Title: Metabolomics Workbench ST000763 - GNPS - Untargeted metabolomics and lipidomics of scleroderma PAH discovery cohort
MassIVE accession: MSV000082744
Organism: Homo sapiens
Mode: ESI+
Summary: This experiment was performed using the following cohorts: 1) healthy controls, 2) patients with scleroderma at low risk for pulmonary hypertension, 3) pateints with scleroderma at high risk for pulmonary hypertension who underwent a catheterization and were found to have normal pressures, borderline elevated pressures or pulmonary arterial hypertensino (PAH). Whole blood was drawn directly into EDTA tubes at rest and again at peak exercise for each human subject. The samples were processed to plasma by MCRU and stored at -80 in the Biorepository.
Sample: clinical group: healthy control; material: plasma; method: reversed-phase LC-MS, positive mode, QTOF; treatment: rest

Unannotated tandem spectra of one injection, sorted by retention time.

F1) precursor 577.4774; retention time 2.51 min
119.0859 <26>
120.0884 <10>
133.0644 <8>
235.1530 <5>
263.1277 <8>
264.1306 <4>
307.1161 <3>
391.3541 <3>
397.2013 <4>
398.2094 <10>
412.1713 <3>
531.2790 <5>
532.2756 <100>
541.4505 <9>
559.4726 <23>
577.4807 <80>

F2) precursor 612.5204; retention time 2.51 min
185.1143 <3>
263.2347 <3>
279.2315 <28>
297.2405 <11>
315.2536 <11>
375.3623 <4>
391.3583 <11>
405.3712 <12>
417.3388 <3>
421.3700 <4>
435.3480 <16>
541.4585 <4>
559.4691 <44>
577.4803 <100>
595.4918 <66>
612.5175 <34>

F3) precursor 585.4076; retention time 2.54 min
219.1741 <68>
220.1779 <100>
221.1813 <42>

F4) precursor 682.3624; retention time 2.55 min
393.0851 <1>
525.1784 <2>
581.2408 <11>
637.3058 <20>
682.3631 <100>

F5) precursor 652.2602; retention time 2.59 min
184.0722 <9>
523.1666 <3>
579.2089 <4>
579.2386 <3>
635.2850 <100>
643.3137 <7>
644.3017 <4>

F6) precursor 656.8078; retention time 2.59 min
525.1794 <7>
526.1826 <4>
527.1857 <8>
581.2411 <30>
582.2458 <9>
583.2466 <37>
637.3034 <88>
638.3081 <5>
639.3108 <100>
640.3104 <11>
648.2969 <4>
654.3302 <15>
656.8074 <34>

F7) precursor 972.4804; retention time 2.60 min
525.1780 <3>
581.2421 <18>
637.3038 <100>
638.3092 <5>
654.3307 <39>
972.4783 <27>

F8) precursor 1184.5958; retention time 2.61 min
397.2007 <5>
411.1798 <3>
531.2735 <100>
548.3008 <11>
637.3049 <8>
1184.5963 <42>

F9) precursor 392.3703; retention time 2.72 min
71.0876 <4>
88.1132 <3>
149.0233 <100>
150.0268 <53>
167.0339 <14>
168.0380 <8>
271.9405 <4>
279.1599 <5>
280.1621 <9>
309.1546 <3>
357.3016 <3>
392.3718 <40>

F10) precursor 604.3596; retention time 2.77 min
74.0989 <16>
88.1149 <2>
119.0868 <4>
133.0682 <1>
184.0730 <1>
263.1316 <1>
323.2744 <2>
324.2748 <1>
324.2946 <1>
397.1975 <2>
411.1883 <1>
461.2256 <1>
517.2735 <2>
531.2761 <16>
563.2447 <1>
587.4290 <1>
604.3622 <100>

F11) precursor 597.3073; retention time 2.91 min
59.0640 <9>
137.0599 <2>
138.0630 <1>
219.1756 <1>
263.2371 <2>
281.2500 <4>
299.2553 <1>
317.2670 <3>
403.2144 <2>
403.3526 <3>
404.3616 <12>
455.1361 <7>
537.2803 <7>
544.3704 <3>
544.4726 <2>
561.4764 <3>
562.4883 <8>
579.4431 <1>
579.5034 <4>
580.4752 <1>
580.5038 <1>
597.3061 <100>

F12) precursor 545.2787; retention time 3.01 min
165.0316 <4>
183.0406 <10>
229.0030 <30>
379.1114 <10>
435.1703 <100>
545.2789 <43>

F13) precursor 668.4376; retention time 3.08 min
59.0637 <8>
119.0846 <1>
309.2115 <11>
310.2130 <8>
323.2217 <24>
324.2311 <24>
356.3438 <1>
356.3677 <2>
368.2729 <1>
383.2498 <2>
384.2492 <1>
538.2907 <2>
569.3781 <2>
607.4959 <5>
608.2375 <2>
608.4990 <41>
627.3647 <2>
651.3190 <8>
651.4242 <1>
668.4404 <100>

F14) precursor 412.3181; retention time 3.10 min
88.1139 <4>
100.1126 <10>
107.0716 <4>
275.2587 <18>
330.2604 <3>
351.3078 <10>
351.3189 <3>
352.3127 <100>
371.1832 <6>
377.2948 <3>
377.3401 <10>
395.2929 <7>
412.3200 <16>

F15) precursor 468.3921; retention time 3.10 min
89.0593 <4>
124.0907 <5>
133.0854 <9>
177.1133 <6>
283.1794 <36>
307.2492 <66>
325.2555 <6>
364.2234 <9>
367.2806 <70>
381.2019 <4>
397.3471 <7>
405.3668 <26>
408.1993 <8>
408.2964 <3>
408.3311 <16>
415.3606 <45>
427.2863 <3>
427.3680 <3>
433.2617 <9>
433.3739 <37>
451.3735 <46>
468.3912 <100>

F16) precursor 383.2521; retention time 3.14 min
323.2254 <100>
383.2539 <50>

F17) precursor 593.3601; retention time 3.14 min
251.0431 <3>
280.2342 <3>
307.1087 <7>
307.2401 <1>
363.1705 <32>
416.3721 <1>
417.3608 <1>
419.2367 <20>
475.2968 <13>
537.3011 <2>
540.4405 <1>
540.4667 <1>
558.4577 <4>
575.4753 <1>
576.4628 <6>
593.3581 <100>

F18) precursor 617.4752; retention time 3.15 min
263.2330 <1>
281.2498 <1>
282.2535 <1>
300.2470 <1>
319.2155 <1>
319.2335 <1>
337.2356 <6>
339.2504 <1>
558.1626 <1>
600.5156 <2>
600.5426 <1>
615.5206 <1>
617.4720 <100>

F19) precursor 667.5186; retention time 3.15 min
309.2089 <20>
323.2249 <26>
341.2367 <1>
383.2460 <4>
607.4930 <28>
667.5154 <100>

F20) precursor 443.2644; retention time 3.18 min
309.2106 <24>
323.2270 <100>
341.2357 <3>
383.2496 <27>
443.2583 <90>

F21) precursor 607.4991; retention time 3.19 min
323.2262 <85>
607.4922 <100>

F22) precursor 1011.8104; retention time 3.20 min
309.2126 <3>
653.5007 <3>
667.5179 <82>
727.5417 <11>
1011.8154 <100>

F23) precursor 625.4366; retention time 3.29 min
165.0907 <23>
166.0940 <9>
431.3881 <18>
432.3904 <79>
608.4242 <13>
625.4444 <100>

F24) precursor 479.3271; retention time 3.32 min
88.1133 <100>
89.1161 <23>
479.3277 <7>

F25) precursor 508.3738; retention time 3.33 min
88.1138 <70>
118.0846 <4>
118.1217 <4>
191.1058 <3>
426.3171 <3>
491.2734 <2>
491.2903 <3>
508.3718 <100>

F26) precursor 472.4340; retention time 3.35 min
100.1121 <3>
101.1161 <5>
102.1294 <100>
133.0816 <4>
413.2632 <52>
414.2739 <45>
419.3858 <8>
431.2332 <5>
455.2251 <5>
455.2657 <4>
455.3501 <4>
455.3953 <7>
472.4368 <85>

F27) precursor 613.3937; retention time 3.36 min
179.1054 <12>
219.1759 <42>
223.1095 <5>
235.1581 <2>
322.1452 <6>
378.1913 <4>
413.2717 <9>
458.0028 <2>
465.2807 <2>
484.2407 <6>
484.2657 <6>
540.2922 <5>
550.4946 <3>
553.2579 <21>
553.3097 <3>
560.4974 <5>
578.4793 <3>
596.3574 <4>
596.3901 <3>
596.4817 <9>
596.5159 <6>
613.4026 <100>

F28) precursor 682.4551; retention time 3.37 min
59.0643 <10>
119.0859 <7>
133.0672 <3>
237.1579 <2>
237.1702 <2>
353.1924 <5>
525.1895 <4>
525.2170 <3>
531.2657 <6>
545.2513 <6>
553.4202 <6>
581.2932 <2>
609.2706 <4>
619.4338 <4>
622.4224 <2>
637.3133 <14>
637.3380 <34>
665.3205 <6>
665.3457 <13>
665.3868 <2>
665.4687 <2>
682.4510 <100>

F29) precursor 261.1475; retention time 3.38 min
88.1103 <15>
98.9763 <100>
99.9812 <31>
102.1260 <14>
139.0085 <4>
140.0062 <29>
141.0033 <41>
159.0013 <4>
159.0355 <50>
160.0004 <44>
160.0363 <50>
163.1471 <18>
201.0269 <7>
201.0553 <5>
201.1034 <15>
215.1354 <20>
219.0950 <36>

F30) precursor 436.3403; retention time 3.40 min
113.1346 <3>
149.0236 <49>
167.0342 <9>
261.1494 <4>
279.1582 <11>
391.2845 <59>
436.3396 <100>

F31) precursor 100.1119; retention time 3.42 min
55.0577 <87>
58.0693 <5>
83.0872 <75>
100.1141 <100>

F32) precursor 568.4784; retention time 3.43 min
133.0829 <6>
143.0671 <2>
151.1081 <4>
163.1479 <2>
177.1300 <3>
279.2325 <6>
281.2450 <2>
413.2634 <9>
425.3277 <15>
487.4550 <4>
497.4438 <13>
508.3111 <4>
515.4454 <16>
533.4523 <53>
533.4855 <2>
550.3951 <4>
551.4414 <10>
551.4588 <36>
568.4777 <100>

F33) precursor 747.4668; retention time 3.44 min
163.1123 <3>
177.0911 <4>
276.0974 <16>
294.1074 <4>
382.1353 <5>
400.1486 <5>
438.2009 <11>
456.2152 <5>
488.1770 <3>
506.1932 <29>
544.2441 <6>
562.2550 <41>
600.3049 <11>
618.3152 <100>
674.3814 <38>
730.4419 <20>
747.4680 <61>

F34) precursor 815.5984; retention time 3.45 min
413.2645 <100>
425.3238 <19>
815.5984 <56>

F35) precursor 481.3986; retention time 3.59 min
59.0629 <2>
88.1131 <50>
89.0607 <2>
89.1167 <24>
90.1184 <5>
133.0853 <3>
223.0606 <2>
239.1471 <2>
282.0495 <3>
377.2336 <3>
394.1912 <2>
394.2267 <2>
398.2057 <2>
399.2386 <3>
413.2685 <18>
421.3111 <2>
423.3432 <5>
440.2151 <3>
445.4057 <3>
463.4060 <6>
464.4003 <29>
481.3994 <100>

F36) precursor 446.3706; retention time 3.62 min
88.1135 <6>
109.1019 <6>
164.0821 <7>
165.0897 <19>
166.0944 <4>
365.3379 <5>
383.3547 <16>
401.3555 <7>
405.3154 <5>
428.3641 <100>
429.3698 <6>
446.3749 <60>

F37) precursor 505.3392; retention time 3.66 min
59.0626 <17>
88.1151 <1>
89.1136 <1>
115.0860 <3>
133.0642 <1>
149.0244 <2>
309.1868 <1>
335.1118 <1>
338.2233 <1>
391.2755 <1>
392.2946 <2>
429.3521 <1>
429.3755 <4>
446.3742 <1>
447.3867 <4>
449.1281 <1>
464.1887 <1>
469.3968 <1>
470.3697 <1>
487.4121 <1>
488.2930 <3>
505.3401 <100>

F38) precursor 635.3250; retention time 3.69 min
163.1111 <2>
219.1737 <4>
223.0509 <1>
241.1946 <1>
271.2058 <2>
279.1136 <2>
305.0339 <1>
335.1756 <1>
361.0966 <3>
411.0766 <1>
467.1388 <6>
523.1999 <15>
579.2617 <20>
635.3248 <100>

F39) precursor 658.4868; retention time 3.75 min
100.1107 <1>
133.0632 <2>
133.0873 <2>
177.0903 <16>
267.1934 <2>
268.1880 <3>
413.2812 <1>
414.2778 <2>
459.2700 <3>
473.2563 <2>
567.3661 <2>
584.2642 <2>
598.3215 <1>
598.4289 <7>
622.4291 <1>
622.4590 <1>
641.3154 <1>
641.3734 <2>
641.4102 <1>
641.4370 <1>
641.4638 <1>
658.4888 <100>

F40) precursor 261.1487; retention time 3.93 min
57.0756 <4>
88.1099 <12>
98.9754 <100>
99.9801 <41>
130.0880 <6>
140.0011 <29>
141.0012 <20>
141.0460 <9>
158.9897 <6>
159.0359 <16>
159.9979 <30>
160.0372 <27>
200.0648 <14>
243.1871 <4>
244.1984 <4>

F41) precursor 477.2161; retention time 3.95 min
59.0652 <3>
88.1132 <4>
117.0136 <8>
147.0221 <6>
159.0190 <5>
165.0298 <16>
183.0418 <31>
229.0024 <93>
361.0875 <8>
379.1122 <11>
417.1620 <29>
435.1666 <100>
460.2878 <5>
477.2211 <71>

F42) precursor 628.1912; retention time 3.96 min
147.0652 <4>
207.0330 <6>
223.0634 <24>
238.1141 <5>
238.1577 <9>
241.0738 <5>
267.0035 <12>
281.0509 <20>
297.0876 <8>
341.0142 <12>
355.0724 <80>
371.1010 <100>
414.2786 <8>
429.0921 <5>
445.1208 <30>
517.2525 <6>
568.2498 <5>
569.3486 <8>
593.1532 <16>
611.2565 <5>
611.2906 <24>
628.1913 <52>

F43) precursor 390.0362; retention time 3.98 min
88.1139 <23>
127.1508 <10>
129.0506 <9>
130.0630 <20>
133.0652 <10>
133.0897 <30>
197.2201 <35>
237.1599 <17>
269.9727 <11>
270.3091 <11>
271.0695 <7>
298.0929 <8>
307.1804 <25>
329.2997 <8>
329.3070 <20>
330.1682 <12>
348.9831 <19>
349.0596 <85>
349.3251 <8>
355.0675 <17>
355.2993 <28>
373.3202 <100>

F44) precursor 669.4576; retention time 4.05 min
219.1738 <100>
279.0923 <4>
413.2560 <3>
596.3737 <36>
609.2261 <3>
652.3671 <5>

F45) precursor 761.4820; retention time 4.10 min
179.1065 <5>
219.1748 <90>
688.3957 <4>
744.4588 <12>
761.4852 <100>

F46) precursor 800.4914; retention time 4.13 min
59.0650 <3>
113.1360 <2>
114.1351 <2>
149.0223 <18>
150.0266 <7>
167.0321 <6>
168.0399 <2>
184.0726 <8>
279.1628 <4>
280.1651 <4>
391.2841 <38>
392.2873 <61>
393.2881 <36>
408.3114 <3>
409.3195 <6>
410.2660 <2>
410.3267 <3>
413.2612 <5>
414.2674 <9>
782.4288 <2>
782.5826 <7>
800.4966 <100>

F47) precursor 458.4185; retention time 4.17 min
88.1132 <100>
285.1639 <4>
397.2936 <4>
398.2951 <37>
423.3455 <4>
458.4201 <87>

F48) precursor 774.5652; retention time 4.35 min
184.0733 <18>
756.5515 <65>
774.5605 <100>

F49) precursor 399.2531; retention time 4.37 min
55.0619 <1>
57.0723 <1>
59.0626 <2>
83.0880 <2>
88.1128 <28>
101.0970 <1>
102.1293 <2>
143.0080 <3>
173.0492 <2>
199.0723 <14>
256.9681 <2>
299.1643 <26>
312.2165 <2>
312.3268 <1>
336.9035 <1>
338.9655 <10>
363.3009 <1>
381.3137 <4>
381.3640 <1>
382.3490 <2>
382.3774 <4>
399.2527 <100>

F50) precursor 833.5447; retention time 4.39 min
163.1106 <3>
219.1747 <8>
362.1732 <3>
443.2300 <3>
524.2757 <2>
542.2838 <4>
592.2638 <4>
648.3129 <3>
648.3333 <3>
658.3742 <3>
695.5100 <4>
704.3911 <27>
736.5295 <3>
748.4395 <4>
760.4517 <28>
771.4300 <2>
773.4286 <3>
775.4875 <2>
798.5055 <4>
816.4836 <11>
816.5171 <20>
833.5425 <100>

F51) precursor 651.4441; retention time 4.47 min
130.0240 <3>
184.0736 <100>
185.0748 <20>
198.0862 <35>
219.1744 <25>
220.0829 <11>
261.1099 <53>
413.2641 <11>
416.2514 <39>
591.4062 <6>
606.3184 <4>
634.4014 <3>
634.4196 <10>

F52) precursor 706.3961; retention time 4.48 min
88.1137 <11>
102.1280 <3>
184.0729 <8>
316.1904 <2>
332.2141 <1>
413.2692 <2>
414.3028 <10>
415.3039 <10>
452.3261 <2>
495.4424 <1>
591.4684 <2>
605.3186 <1>
643.4410 <2>
671.4266 <4>
671.4608 <1>
671.5346 <4>
671.5634 <1>
688.4240 <1>
689.4794 <2>
689.5179 <1>
689.5673 <1>
706.4033 <100>

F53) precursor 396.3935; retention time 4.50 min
59.0628 <100>
88.1128 <5>
338.3422 <4>
351.3477 <3>
379.2949 <4>
379.3496 <10>
396.3961 <74>

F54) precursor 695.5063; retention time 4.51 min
59.0628 <1>
74.0969 <1>
490.4697 <1>
512.4410 <13>
580.5369 <18>
636.4355 <21>
695.5052 <100>

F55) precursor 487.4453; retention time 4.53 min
59.0624 <43>
88.1134 <4>
89.1146 <3>
97.0752 <14>
133.0920 <3>
145.1009 <5>
157.1043 <6>
179.0020 <2>
265.1901 <5>
349.2531 <2>
427.2514 <37>
469.3513 <26>
469.3784 <5>
487.4434 <100>

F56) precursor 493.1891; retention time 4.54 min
102.1292 <11>
103.1309 <4>
129.0103 <1>
131.0849 <1>
141.0686 <1>
143.0855 <1>
147.1149 <1>
159.0794 <5>
171.0207 <1>
205.0419 <2>
223.0510 <19>
225.0642 <1>
241.0582 <3>
271.2036 <1>
279.1139 <3>
287.0196 <3>
305.0347 <3>
335.1814 <1>
381.0626 <2>
437.1298 <3>
476.3022 <1>
493.1904 <100>

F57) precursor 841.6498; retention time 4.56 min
184.0732 <10>
413.2661 <100>
450.3647 <4>
451.3764 <93>
823.5700 <8>
841.6457 <72>

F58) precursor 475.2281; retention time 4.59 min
147.0202 <7>
148.0241 <3>
335.1791 <3>
361.1006 <3>
362.1000 <4>
363.0978 <7>
417.1591 <11>
418.1619 <25>
419.1644 <100>
475.2273 <73>

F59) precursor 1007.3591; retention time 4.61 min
479.0687 <1>
895.2290 <31>
951.2930 <21>
1007.3513 <100>

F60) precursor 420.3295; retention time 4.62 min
57.0725 <15>
71.0877 <39>
72.0908 <12>
85.1016 <24>
86.1062 <9>
127.1463 <25>
128.1527 <13>
149.0234 <100>
150.0263 <42>
275.1642 <10>
276.1660 <29>
293.1760 <6>
294.1762 <20>
313.0029 <16>
325.0417 <14>
325.0562 <7>
343.0507 <5>
385.3459 <13>
403.1390 <10>
403.3050 <6>
403.3457 <9>
403.3799 <6>
